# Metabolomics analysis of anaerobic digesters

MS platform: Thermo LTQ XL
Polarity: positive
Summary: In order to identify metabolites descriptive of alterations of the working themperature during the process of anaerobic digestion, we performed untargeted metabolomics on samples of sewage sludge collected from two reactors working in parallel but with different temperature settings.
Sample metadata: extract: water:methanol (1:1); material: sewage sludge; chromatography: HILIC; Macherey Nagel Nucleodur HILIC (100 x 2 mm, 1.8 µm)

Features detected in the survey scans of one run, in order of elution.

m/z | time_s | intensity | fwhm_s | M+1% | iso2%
146.094 | 924 | 2.8e4 | 15 | - | -
213.934 | 924 | 1.5e4 | 22 | - | -
98.965 | 924 | 1.3e4 | 20 | - | -
141.113 | 924 | 1.2e4 | 28 | - | -
309.099 | 924 | 1.1e4 | 22 | - | -
330.336 | 924 | 8.8e3 | 12 | - | -
199.982 | 924 | 8.0e3 | 8 | - | -
297.965 | 925 | 1.4e4 | 41 | - | -
414.321 | 925 | 1.1e4 | 62 | - | -
155.154 | 925 | 8.0e3 | 6 | - | -
164.140 | 926 | 1.7e4 | 18 | - | -
141.113 | 927 | 9.8e3 | 7 | - | -
158.989 | 927 | 9.4e3 | 9 | - | -
164.099 | 928 | 2.0e4 | 19 | - | -
164.119 | 928 | 1.7e4 | 7 | - | -
168.123 | 928 | 1.1e4 | 42 | - | -
325.073 | 928 | 2.7e4 | 38 | - | -
479.276 | 928 | 2.5e4 | 4 | - | -
146.093 | 928 | 2.4e4 | 12 | - | -
256.952 | 928 | 2.1e4 | 6 | - | -
158.985 | 928 | 2.0e4 | 40 | - | -
81.520 | 928 | 1.5e4 | 17 | - | -
358.367 | 928 | 1.4e4 | 10 | - | -
219.013 | 928 | 1.2e4 | 12 | - | -
66.150 | 928 | 1.2e4 | 209 | - | -
99.091 | 928 | 1.1e4 | 63 | - | -
105.042 | 928 | 1.0e4 | 24 | - | -
100.112 | 928 | 8.8e3 | 13 | - | -
258.971 | 928 | 8.2e3 | 7 | - | -
219.037 | 929 | 2.3e4 | 15 | - | -
158.000 | 930 | 1.0e4 | 30 | - | -
157.997 | 930 | 8.6e3 | 17 | - | -
200.027 | 931 | 4.5e4 | 49 | - | -
200.019 | 931 | 4.0e4 | 13 | - | -
255.989 | 931 | 1.9e4 | 76 | - | -
286.121 | 931 | 1.6e4 | 7 | - | -
463.302 | 931 | 1.5e4 | 8 | - | -
176.139 | 931 | 1.4e4 | 28 | - | -
200.105 | 931 | 9.1e3 | 28 | - | -
286.107 | 932 | 1.5e4 | 20 | - | -
143.994 | 932 | 1.3e4 | 10 | - | -
185.021 | 932 | 9.1e3 | 26 | - | -
172.152 | 932 | 8.6e3 | 11 | - | -
104.107 | 933 | 1.3e4 | 6 | - | -
193.142 | 933 | 1.1e4 | 6 | - | -
458.347 | 933 | 1.1e4 | 42 | - | -
259.060 | 933 | 8.5e3 | 18 | - | -
157.974 | 935 | 1.0e4 | 14 | - | -
222.026 | 935 | 8.9e3 | 11 | - | -
268.097 | 936 | 2.2e4 | 20 | - | -
326.065 | 936 | 1.3e4 | 10 | - | -
59.047 | 936 | 8.3e3 | 8 | - | -
117.113 | 936 | 1.3e4 | 7 | - | -
256.945 | 936 | 1.0e4 | 15 | - | -
320.978 | 936 | 9.8e3 | 14 | - | -
96.921 | 936 | 9.4e3 | 8 | - | -
287.117 | 937 | 1.1e5 | 18 | 15 | -
240.999 | 937 | 3.8e4 | 36 | - | -
151.096 | 937 | 1.6e4 | 26 | - | -
354.907 | 937 | 1.2e4 | 37 | - | -
192.141 | 938 | 7.5e4 | 23 | - | -
163.133 | 938 | 1.1e4 | 24 | - | -
324.061 | 938 | 1.0e4 | 10 | - | -
175.001 | 938 | 9.2e3 | 20 | - | -
146.094 | 939 | 1.8e4 | 15 | - | -
158.986 | 941 | 2.5e4 | 12 | - | -
60.057 | 941 | 8.7e3 | 4 | - | -
463.303 | 942 | 1.0e4 | 18 | - | -
165.109 | 943 | 3.0e5 | 7 | - | -
105.042 | 943 | 1.3e4 | 27 | - | -
82.970 | 943 | 8.0e3 | 34 | - | -
200.018 | 944 | 3.0e4 | 10 | - | -
325.073 | 944 | 2.3e4 | 27 | - | -
239.106 | 944 | 1.2e4 | 12 | - | -
64.015 | 944 | 3.7e5 | 4 | - | -
74.096 | 944 | 2.6e5 | 41 | - | -
139.991 | 944 | 1.1e4 | 39 | - | -
523.303 | 944 | 9.0e3 | 7 | - | -
81.988 | 945 | 3.4e4 | 22 | - | -
112.895 | 945 | 1.8e4 | 25 | - | -
151.096 | 945 | 1.6e4 | 86 | - | -
158.984 | 946 | 2.5e4 | 7 | - | -
206.992 | 946 | 1.0e4 | 18 | - | -
309.098 | 946 | 8.8e3 | 11 | - | -
135.101 | 946 | 8.0e3 | 11 | - | -
218.996 | 947 | 2.5e4 | 32 | - | -
402.047 | 947 | 7.9e3 | 13 | - | -
164.106 | 948 | 8.6e4 | 4 | - | -
114.091 | 948 | 2.2e4 | 21 | - | -
61.047 | 948 | 1.2e4 | 12 | - | -
243.287 | 948 | 9.2e3 | 28 | - | -
200.013 | 949 | 1.5e4 | 10 | - | -
414.321 | 949 | 1.2e4 | 13 | - | -
88.075 | 950 | 1.9e5 | 43 | - | -
164.079 | 950 | 1.5e4 | 9 | - | -
286.121 | 950 | 1.4e4 | 12 | - | -
192.052 | 950 | 1.0e4 | 31 | - | -
98.975 | 951 | 3.7e4 | 5 | - | -
164.094 | 951 | 9.6e3 | 20 | - | -
257.967 | 951 | 8.1e3 | 14 | - | -
112.895 | 952 | 1.4e4 | 33 | - | -
172.152 | 952 | 8.5e3 | 9 | - | -
159.999 | 952 | 1.2e4 | 30 | - | -
81.520 | 952 | 1.1e4 | 8 | - | -
306.263 | 953 | 9.6e3 | 15 | - | -
164.106 | 954 | 7.2e4 | 11 | - | -
237.979 | 954 | 1.6e4 | 53 | - | -
100.112 | 954 | 1.2e4 | 17 | - | -
157.974 | 954 | 8.8e3 | 8 | - | -
199.180 | 955 | 1.2e4 | 27 | - | -
193.143 | 955 | 1.2e4 | 33 | - | -
354.907 | 955 | 1.1e4 | 19 | - | -
157.999 | 955 | 7.8e3 | 12 | - | -
326.067 | 956 | 1.5e4 | 13 | - | -
200.034 | 956 | 8.9e3 | 6 | - | -
136.940 | 957 | 8.0e4 | 115 | - | -
262.042 | 957 | 1.0e4 | 13 | - | -
523.302 | 957 | 9.0e3 | 12 | - | -
138.938 | 958 | 1.4e4 | 21 | - | -
200.996 | 958 | 1.3e4 | 16 | - | -
256.947 | 959 | 1.2e4 | 18 | - | -
185.021 | 959 | 8.9e3 | 20 | - | -
195.122 | 960 | 9.5e3 | 12 | - | -
212.086 | 960 | 8.0e3 | 12 | - | -
146.980 | 960 | 2.3e4 | 14 | - | -
279.159 | 960 | 2.2e4 | 15 | - | -
302.305 | 960 | 1.2e4 | 15 | - | -
164.080 | 961 | 2.0e4 | 20 | - | -
61.047 | 961 | 1.2e4 | 18 | - | -
74.096 | 962 | 2.2e5 | 21 | - | -
149.117 | 962 | 1.0e4 | 20 | - | -
164.140 | 963 | 2.0e4 | 20 | - | -
164.122 | 963 | 1.3e4 | 12 | - | -
239.106 | 964 | 8.7e3 | 7 | - | -
101.071 | 965 | 4.7e4 | 103 | - | -
105.042 | 965 | 1.5e4 | 5 | - | -
114.892 | 965 | 1.2e4 | 15 | - | -
81.520 | 965 | 1.1e4 | 9 | - | -
200.014 | 966 | 1.2e4 | 12 | - | -
155.154 | 966 | 1.1e4 | 27 | - | -
240.015 | 966 | 9.3e3 | 12 | - | -
267.172 | 966 | 8.9e3 | 17 | - | -
165.109 | 967 | 3.2e5 | 29 | - | -
200.027 | 967 | 4.3e4 | 27 | - | -
146.093 | 967 | 2.3e4 | 27 | - | -
326.068 | 967 | 1.7e4 | 19 | - | -
286.120 | 967 | 1.7e4 | 14 | - | -
180.995 | 967 | 1.0e4 | 10 | - | -
60.057 | 967 | 9.9e3 | 15 | - | -
181.978 | 967 | 7.8e3 | 8 | - | -
104.992 | 968 | 1.3e4 | 5 | - | -
124.087 | 968 | 1.2e4 | 8 | - | -
197.955 | 968 | 8.2e3 | 8 | - | -
199.180 | 969 | 1.4e4 | 27 | - | -
324.061 | 969 | 9.5e3 | 8 | - | -
305.087 | 969 | 8.0e3 | 12 | - | -
158.012 | 969 | 1.8e5 | 45 | - | -
98.975 | 969 | 3.0e4 | 25 | - | -
118.086 | 969 | 3.0e4 | 12 | - | -
200.019 | 969 | 2.8e4 | 12 | - | -
325.073 | 969 | 1.9e4 | 17 | - | -
164.140 | 969 | 1.2e4 | 12 | - | -
354.907 | 970 | 1.2e4 | 27 | - | -
87.091 | 971 | 8.9e4 | 37 | - | -
297.966 | 971 | 1.3e4 | 28 | - | -
200.019 | 972 | 2.9e4 | 5 | - | -
157.974 | 972 | 1.2e4 | 13 | - | -
164.107 | 973 | 8.7e4 | 5 | - | -
59.059 | 973 | 4.0e4 | 8 | - | -
200.027 | 973 | 3.1e4 | 18 | - | -
114.091 | 973 | 2.0e4 | 9 | - | -
146.980 | 973 | 1.5e4 | 10 | - | -
79.991 | 973 | 1.2e4 | 14 | - | -
286.107 | 974 | 1.9e4 | 20 | - | -
198.483 | 975 | 1.5e4 | 7 | - | -
200.031 | 975 | 1.1e4 | 21 | - | -
64.015 | 976 | 3.5e5 | 6 | - | -
77.071 | 976 | 2.1e4 | 18 | - | -
358.367 | 976 | 1.1e4 | 5 | - | -
158.996 | 977 | 3.2e5 | 7 | - | -
213.934 | 977 | 1.5e4 | 94 | - | -
212.087 | 977 | 7.9e3 | 16 | - | -
256.951 | 978 | 1.5e4 | 21 | - | -
99.091 | 978 | 1.3e4 | 38 | - | -
163.133 | 980 | 1.2e4 | 20 | - | -
98.975 | 982 | 2.9e4 | 11 | - | -
268.099 | 982 | 1.1e4 | 7 | - | -
81.988 | 983 | 4.8e4 | 46 | - | -
104.107 | 983 | 1.4e4 | 16 | - | -
256.948 | 983 | 1.3e4 | 10 | - | -
193.143 | 983 | 1.0e4 | 26 | - | -
358.368 | 983 | 1.0e4 | 21 | - | -
139.986 | 983 | 8.7e3 | 12 | - | -
325.072 | 985 | 2.1e4 | 10 | - | -
167.964 | 985 | 1.4e4 | 37 | - | -
370.295 | 985 | 1.2e4 | 70 | - | -
165.109 | 986 | 3.1e5 | 14 | - | -
200.026 | 986 | 2.8e4 | 19 | - | -
200.019 | 986 | 2.8e4 | 7 | - | -
77.071 | 986 | 1.7e4 | 12 | - | -
